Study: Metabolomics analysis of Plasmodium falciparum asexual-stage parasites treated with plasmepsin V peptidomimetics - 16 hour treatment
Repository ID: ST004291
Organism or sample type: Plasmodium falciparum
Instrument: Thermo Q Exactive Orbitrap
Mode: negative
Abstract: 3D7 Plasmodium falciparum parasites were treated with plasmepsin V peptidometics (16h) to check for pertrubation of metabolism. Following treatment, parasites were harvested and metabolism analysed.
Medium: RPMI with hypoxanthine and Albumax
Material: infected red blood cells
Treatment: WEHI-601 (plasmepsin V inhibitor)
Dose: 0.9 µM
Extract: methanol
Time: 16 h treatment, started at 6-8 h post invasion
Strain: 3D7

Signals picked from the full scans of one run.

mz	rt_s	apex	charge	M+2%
161.046	882	9.4e5	1	-
330.071	882	4.7e5	1	-
179.056	883	4.1e6	1	2
217.012	883	5.4e5	-	-
101.024	884	8.0e5	1	-
158.970	885	6.2e5	-	-
156.991	885	6.1e5	1	-
261.002	885	4.2e5	1	5
325.125	886	1.5e7	1	3
143.035	886	6.5e5	-	-
363.081	886	3.8e5	1	-
145.053	886	3.8e5	-	-
127.051	888	1.6e6	1	-
145.062	889	4.5e7	1	-
183.018	890	5.7e6	1	7
245.018	890	2.1e6	1	8
329.087	890	7.9e5	1	8
367.043	890	4.3e5	1	15
420.886	890	3.9e5	-	-
597.398	890	3.9e5	1	-
282.974	892	1.1e6	1	14
320.930	892	9.3e5	1	23
238.984	893	1.3e6	-	-
451.329	895	3.6e6	1	-
513.329	895	1.7e6	1	10
95.986	897	7.8e5	-	-
132.030	899	6.7e6	1	1
171.006	899	3.0e6	1	1
429.058	899	8.6e5	1	3
169.986	900	1.6e6	1	10
225.953	900	5.5e5	-	-
208.962	901	5.9e5	-	-
307.898	901	4.4e5	-	-
95.986	910	1.0e6	-	-
113.036	910	5.5e5	1	-
131.046	911	6.5e6	1	1
169.002	911	1.4e6	1	6
231.003	911	8.0e5	-	-
224.969	911	6.0e5	1	13
306.914	913	5.0e5	-	-
